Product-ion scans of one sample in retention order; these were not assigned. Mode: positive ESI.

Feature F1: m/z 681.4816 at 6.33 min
mz,intensity
81.0257,12
117.0872,11
186.1209,12
215.1453,13
247.8275,18
267.1763,12
337.1051,26
365.1365,61
366.1397,14
380.2439,13
409.2669,15
438.2893,13
447.2958,13
467.8116,11
525.3503,11
679.4628,12
679.5109,14
681.4831,100

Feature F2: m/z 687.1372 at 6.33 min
mz,intensity
99.0760,4
115.0751,5
117.0875,12
157.1206,8
159.1323,3
166.1245,5
175.1304,9
233.1766,4
262.1999,4
306.2010,4
313.2009,5
325.2148,4
380.2457,4
683.5471,3
684.4708,3
684.6357,4
685.4327,4
687.1354,100

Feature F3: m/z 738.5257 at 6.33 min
mz,intensity
81.0263,6
89.0544,8
117.0887,14
133.0860,11
233.1724,11
267.1737,6
281.2461,44
282.2516,7
302.2046,7
309.2815,17
380.2511,9
409.2683,9
438.2981,9
467.3131,6
554.3658,6
621.4131,6
736.0352,7
738.5191,100

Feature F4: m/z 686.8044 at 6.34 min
mz,intensity
87.0391,5
108.0815,5
117.0872,13
133.0845,7
137.1061,7
166.1277,5
175.1336,18
233.1733,6
291.2190,5
305.8698,4
409.7722,4
438.8004,4
496.3334,4
603.4459,6
604.4407,5
682.9963,4
683.4868,5
686.8026,100

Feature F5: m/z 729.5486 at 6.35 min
mz,intensity
81.0273,9
99.0748,11
108.0830,33
117.0878,14
137.1051,31
159.1357,12
166.1245,27
175.1340,13
186.1242,22
195.1469,11
215.1493,11
233.1731,12
309.2811,18
647.4695,10
679.4565,11
727.4699,11
727.8043,11
729.5492,100

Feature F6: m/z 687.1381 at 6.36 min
mz,intensity
99.0761,6
108.0830,6
117.0873,12
157.1217,3
175.1298,12
186.1232,3
195.1485,4
215.1428,3
233.1749,8
291.2128,3
305.8703,4
409.2743,3
603.4435,3
679.4651,5
683.5134,3
685.4332,16
685.4970,13
687.1340,100

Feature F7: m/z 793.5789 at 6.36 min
mz,intensity
87.0396,30
99.0750,36
101.0910,29
108.0821,56
117.0886,93
137.1029,35
175.1313,60
195.1471,40
204.1528,41
224.1694,25
233.1760,97
262.1968,38
291.2171,24
367.2701,27
541.3969,26
789.6081,100
790.6081,46
791.5557,29

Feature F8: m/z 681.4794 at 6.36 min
mz,intensity
175.1320,16
186.1244,27
247.8303,22
273.1829,15
337.1058,37
365.1375,98
366.1392,23
380.2475,16
389.2527,14
409.2685,32
438.2868,26
438.7881,20
447.2927,13
467.3091,19
679.0003,16
679.4540,13
679.5048,16
681.4841,100

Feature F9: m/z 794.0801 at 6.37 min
mz,intensity
101.0929,17
108.0826,46
115.0728,32
117.0881,59
137.1030,27
157.1195,31
159.1343,20
166.1290,24
175.1308,100
195.1483,22
204.1548,55
233.1736,89
262.1953,51
291.2180,37
291.7181,16
320.2380,18
367.2730,23
790.6107,22

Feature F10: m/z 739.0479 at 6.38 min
mz,intensity
99.0768,19
133.0835,28
137.1022,12
175.1297,14
177.1133,18
215.1440,11
281.2486,100
282.2503,21
283.2650,12
305.8716,14
309.2791,12
380.2420,11
438.2878,33
447.2960,14
467.3088,14
735.5161,12
736.0110,16
736.5381,18

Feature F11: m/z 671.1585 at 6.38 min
mz,intensity
99.0772,27
108.0829,71
115.0732,39
117.0869,100
137.1040,87
157.1182,25
166.1240,58
175.1322,54
186.1206,35
195.1493,32
195.8020,28
215.1514,41
233.1730,56
253.8487,30
255.2343,26
447.2930,31
505.3330,31
563.3735,31

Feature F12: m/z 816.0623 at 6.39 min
mz,intensity
101.0910,2
117.0883,3
157.1265,2
186.1223,2
244.1664,2
269.2484,4
389.2670,2
467.8141,2
652.5912,2
679.4576,2
737.5047,2
738.5164,2
812.2078,2
812.6882,2
813.0805,8
813.5853,7
814.5482,15
816.0605,100

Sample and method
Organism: Homo sapiens
Acquired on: maXis
Material: skin
Clinical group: healthy
Title: DrugMetabolism
